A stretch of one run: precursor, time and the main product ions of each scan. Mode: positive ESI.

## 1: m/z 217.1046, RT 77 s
strong (>30%): 134.956 137.000 138.999 178.944 217.105
medium (5-30%): 107.001 132.959 137.998 141.911 146.005 147.001 176.005 199.988 215.088

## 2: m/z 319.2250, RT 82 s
strong (>30%): 162.972 240.987
medium (5-30%): 164.971 180.984 209.978 241.992 242.978 243.049 258.997 319.223
weak (<5%): 162.934 163.976 239.115 317.202

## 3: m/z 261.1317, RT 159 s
strong (>30%): 261.129
medium (5-30%): 113.025 137.059 149.052 162.975 169.014 171.066 175.032 183.072 185.116 188.071 209.068 226.289 259.128

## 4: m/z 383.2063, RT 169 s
strong (>30%): 381.188 383.201
medium (5-30%): 147.079 165.085 179.070 209.113 247.064 266.111 336.028 337.165 345.168 346.125 363.177 365.192

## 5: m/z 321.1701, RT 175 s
strong (>30%): 303.157 319.147 321.168
medium (5-30%): 137.062 162.975 177.090 219.139 223.061 247.134 259.165 304.171 305.171 319.187 319.223

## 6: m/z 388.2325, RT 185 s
strong (>30%): 183.058 183.997 257.947 388.228
medium (5-30%): 99.025 132.973 138.035 184.039 255.952 274.980 333.020 370.997 373.005 386.212

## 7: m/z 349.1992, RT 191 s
strong (>30%): 347.180 349.196
medium (5-30%): 108.084 128.058 129.053 143.084 165.167 173.136 175.109 197.072 251.128 297.183 315.195 333.208

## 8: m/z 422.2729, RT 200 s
strong (>30%): 372.233 390.244 404.221 422.271
medium (5-30%): 271.125 336.183 347.183 354.187 358.216 386.215 391.253 404.257 406.207 420.215

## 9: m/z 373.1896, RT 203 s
strong (>30%): 155.069 173.081 308.258 373.186
medium (5-30%): 164.016 214.935 229.124 286.184 287.068 307.137 309.266 327.159 371.152 371.181

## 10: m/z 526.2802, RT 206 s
strong (>30%): 524.259 526.276
medium (5-30%): 208.092 249.076 267.089 269.085 276.118 287.162 291.187 448.915 469.147 508.271 523.242 524.206

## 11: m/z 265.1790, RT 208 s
strong (>30%): 265.176
medium (5-30%): 107.052 135.115 137.094 165.026 187.046 193.084 219.098 231.071 247.165 249.082 249.147 263.093 263.159

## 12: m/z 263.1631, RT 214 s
strong (>30%): 261.131 263.162
medium (5-30%): 219.174
weak (<5%): 84.893 125.093 157.054 168.050 181.120 189.107 219.019 223.002 238.140 247.068 247.144

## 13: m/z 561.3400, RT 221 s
strong (>30%): 229.081 303.155
medium (5-30%): 145.027 177.161 188.072 211.069 217.081 257.113 263.163 285.141 301.111 301.183 304.152 305.172

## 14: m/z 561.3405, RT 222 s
strong (>30%): 303.153
medium (5-30%): 217.079 229.080 233.070 285.143 304.155 305.171 307.113 307.192
weak (<5%): 206.220 245.120 281.166 301.074 306.178

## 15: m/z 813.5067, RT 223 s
strong (>30%): 211.062 229.075 279.125 297.138 555.321
medium (5-30%): 199.060 212.062 280.129 383.175 399.233 437.193 451.240 452.243 519.299

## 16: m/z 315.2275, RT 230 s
strong (>30%): 315.226
medium (5-30%): 105.070 111.900 137.045 175.114 179.037 183.035 229.160 237.097 239.197 248.086 249.152 250.143 313.203

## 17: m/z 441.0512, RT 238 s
strong (>30%): 140.053 421.034 423.030 425.025 441.048
medium (5-30%): 157.077 265.169 381.017 391.201 405.077 424.037 426.035 438.214 439.046

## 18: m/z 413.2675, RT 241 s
strong (>30%): 413.265
medium (5-30%): 133.083 177.052 280.980 281.145 301.142 321.139 326.110 335.114 371.163 393.262 410.264 411.166 411.263

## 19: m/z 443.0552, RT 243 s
strong (>30%): 140.052 423.026 441.043 443.051
medium (5-30%): 157.079 183.059 251.097 279.110 286.978 298.176 385.018 425.024 426.051 441.296

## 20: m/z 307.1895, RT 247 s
strong (>30%): 206.126 305.159 307.186
medium (5-30%): 93.067 149.135 165.050 193.047 234.016 257.117 266.013 268.065 291.195 291.235 305.213

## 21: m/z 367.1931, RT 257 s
strong (>30%): 293.207 307.135 309.170 367.191
medium (5-30%): 132.093 183.054 239.207 278.099 289.178 290.177 291.164 325.143 337.178 365.183

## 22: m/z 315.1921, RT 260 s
strong (>30%): 315.189
medium (5-30%): 119.021 230.899 235.102 239.195 246.199 249.190 253.114 279.230 282.267 284.696 298.229 313.181 313.222

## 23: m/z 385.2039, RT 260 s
strong (>30%): 311.131 312.133 315.195 385.200
medium (5-30%): 241.087 269.118 270.124 307.141 309.176 324.177 326.146 337.189 367.194 383.174

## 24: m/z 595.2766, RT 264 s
strong (>30%): 595.275
medium (5-30%): 111.043 183.059 186.065 283.173 292.176 307.130 308.144 323.148 378.175 413.135 523.235 529.247 559.340

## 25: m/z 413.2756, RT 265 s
strong (>30%): 413.270
medium (5-30%): 185.141 291.020 293.197 309.172 312.895 352.292 352.905 359.791 361.159 368.212 411.220 411.282 411.349

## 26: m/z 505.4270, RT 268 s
strong (>30%): 505.424
medium (5-30%): 125.093 187.158 275.153 276.116 277.121 291.060 347.690 421.315 425.206 445.138 469.400 487.405 503.293

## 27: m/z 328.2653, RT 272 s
strong (>30%): 122.096 328.263
medium (5-30%): 105.071 120.082 189.161 207.173 257.112 267.090 269.090 270.086 285.277 313.170
weak (<5%): 231.094 326.334

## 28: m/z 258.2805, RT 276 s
strong (>30%): 189.163 239.093 256.265 258.278
medium (5-30%): 97.096 119.086 123.114 137.134 195.138 207.171 214.926 238.103 240.096 256.298

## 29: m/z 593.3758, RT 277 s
strong (>30%): 307.158 309.202
medium (5-30%): 121.063 257.099 291.192 310.207 323.129 325.167 343.172 507.297 524.392 590.332 591.328
weak (<5%): 235.129

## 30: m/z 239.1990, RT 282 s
strong (>30%): 239.196
medium (5-30%): 47.044 110.973 111.116 133.090 167.081 170.801 194.094 195.062 195.176 203.105 210.113 222.148 237.113

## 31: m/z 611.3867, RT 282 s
strong (>30%): 239.095 257.107 307.156 325.167
medium (5-30%): 207.065 221.086 223.107 240.114 258.106 291.192 292.192 308.163 309.162 507.296

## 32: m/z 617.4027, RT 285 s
strong (>30%): 331.184
medium (5-30%): 173.055 216.108 257.110 258.115 313.172 332.189 333.200
weak (<5%): 116.987 145.021 159.039 205.083 217.122 243.087

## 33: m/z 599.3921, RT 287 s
strong (>30%): 235.130 309.203 310.207
medium (5-30%): 236.134 291.195 311.210 312.217 313.174 314.176
weak (<5%): 121.062 149.091 207.096 237.136 292.196

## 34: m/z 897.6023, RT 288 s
strong (>30%): 239.094 257.105 307.156 325.168 611.382 612.386
medium (5-30%): 211.063 240.098 308.162 326.168 331.184 343.177 479.265 507.298

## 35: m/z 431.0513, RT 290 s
strong (>30%): 307.156 395.073 397.069 431.046
medium (5-30%): 140.053 142.055 155.103 183.993 325.167 330.169 396.075 411.042 429.048 429.245

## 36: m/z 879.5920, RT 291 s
strong (>30%): 307.157 325.167 479.269 593.368
medium (5-30%): 308.161 313.175 326.172 343.175 344.180 480.268 507.297 575.361 576.362 594.375

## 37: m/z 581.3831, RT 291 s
strong (>30%): 291.192 292.193 313.173
medium (5-30%): 173.076 221.110 239.999 265.149 269.214 293.198 309.203 310.200 314.177 315.189 466.308

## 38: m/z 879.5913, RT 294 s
strong (>30%): 307.157 325.168 593.370 594.375
medium (5-30%): 308.163 313.172 326.169 343.178 479.269 480.270 575.360 576.369 597.349 599.385

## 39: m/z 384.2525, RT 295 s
strong (>30%): 185.077 207.098 309.204 384.252
medium (5-30%): 186.085 217.075 269.176 284.153 291.192 307.163 325.168 341.139 366.240 381.235

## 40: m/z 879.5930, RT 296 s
strong (>30%): 307.156 325.166 479.266 575.353 593.373 594.378
medium (5-30%): 308.158 313.174 326.172 343.180 480.270 576.369 595.388 597.346

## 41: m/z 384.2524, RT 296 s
strong (>30%): 185.078 207.101 309.202 384.249
medium (5-30%): 186.088 198.090 212.062 269.176 270.175 298.179 310.202 325.165 338.213 343.138

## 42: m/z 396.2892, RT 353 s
strong (>30%): 396.287
medium (5-30%): 103.980 105.074 131.087 160.981 184.010 237.189 253.196 271.077 296.944 306.991 333.145 394.208 394.320

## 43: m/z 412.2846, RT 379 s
strong (>30%): 338.206 412.281
medium (5-30%): 185.079 198.090 268.167 297.203 326.207 339.211 394.270 395.276 410.251
weak (<5%): 282.102 296.191 326.894

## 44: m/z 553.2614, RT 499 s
strong (>30%): 553.254
medium (5-30%): 227.065 418.887 551.233 551.354
weak (<5%): 264.936 265.970 287.153 297.984 360.872 420.185 424.014 485.929 528.008

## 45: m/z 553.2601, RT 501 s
strong (>30%): 553.255
medium (5-30%): 551.353
weak (<5%): 158.965 200.952 227.209 305.845 347.890 360.853 412.350 414.247 441.652 471.092 483.063 551.298

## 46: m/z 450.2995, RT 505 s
strong (>30%): 450.295
medium (5-30%): 139.094 175.006 197.063 226.948 313.035 324.129 368.293 382.304 390.256 393.208 413.187 417.767 448.202

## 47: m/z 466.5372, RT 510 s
strong (>30%): 466.531
medium (5-30%): 242.287 309.874 313.796 351.854 421.252 435.213 446.004 463.284 463.335 463.781 463.922 464.253 464.777

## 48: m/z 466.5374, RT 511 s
strong (>30%): 466.534
medium (5-30%): 186.000 194.940 204.062 226.960 242.303 399.225 434.235 442.214 463.284 463.764 464.212 464.275 464.734

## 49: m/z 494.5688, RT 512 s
strong (>30%): 494.566
medium (5-30%): 258.868 288.918 301.178 311.703 322.273 337.856 359.052 414.258 430.990 454.417 459.941 491.297 491.477

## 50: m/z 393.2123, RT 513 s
strong (>30%): 393.208
medium (5-30%): 50.899 110.973 149.023 167.034 210.223 251.129 263.157 328.256 338.042 348.807 350.907 355.189 370.178

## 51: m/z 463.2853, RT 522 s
strong (>30%): 131.071 264.835 288.966 328.263 334.149 343.107 382.305 383.316 393.203 407.016 419.371 454.259 460.914 463.283

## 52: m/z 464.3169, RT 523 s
strong (>30%): 464.313
medium (5-30%): 382.303
weak (<5%): 126.095 134.110 139.101 214.256 234.037 236.038 334.098 361.197 378.059 383.309 404.289 406.146

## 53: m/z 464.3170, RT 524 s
strong (>30%): 464.313
medium (5-30%): 110.101 227.197 243.285 252.099 295.075 324.269 334.149 367.874 382.306 383.309 404.289 404.855 451.241

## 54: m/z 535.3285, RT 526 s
strong (>30%): 535.324
medium (5-30%): 383.252 517.311 533.284
weak (<5%): 124.089 244.917 349.123 379.170 409.187 423.313 493.539 504.306 518.312 532.405

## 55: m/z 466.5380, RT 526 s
strong (>30%): 466.534
medium (5-30%): 128.965 183.066 214.253 233.130 242.281 329.927 332.132 364.852 453.538 463.281 463.763 464.309 464.784

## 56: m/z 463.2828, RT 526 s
strong (>30%): 234.972 243.129 257.946 286.044 291.231 294.914 320.317 347.292 389.721 403.290 405.143 405.227 429.833 439.204

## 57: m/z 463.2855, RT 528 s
strong (>30%): 242.285 461.237 463.291
medium (5-30%): 299.676 327.938 351.257 362.931 382.307 394.810 438.178 440.732 461.273

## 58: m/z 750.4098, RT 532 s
strong (>30%): 709.379 710.384 711.381 712.378
medium (5-30%): 226.951 319.040 327.924 336.266 338.405 343.030 345.128 711.949 713.386 714.392

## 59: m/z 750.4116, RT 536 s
strong (>30%): 709.383 711.378
medium (5-30%): 158.962 240.141 335.186 424.887 498.219 607.701 627.410 655.296 693.332 710.385 712.384 713.361

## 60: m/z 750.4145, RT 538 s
strong (>30%): 709.380 710.384 711.380
medium (5-30%): 133.086 236.087 606.388 693.356 694.346 695.334 703.408 707.018 710.258 712.382 713.397

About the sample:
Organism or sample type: Cyanobacteria
Acquired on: maXis
Preparation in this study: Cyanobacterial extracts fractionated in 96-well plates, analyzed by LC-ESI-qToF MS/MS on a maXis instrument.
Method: LC-ESI-qToF MS/MS, maXis
Title: Cyanobacteria
Repository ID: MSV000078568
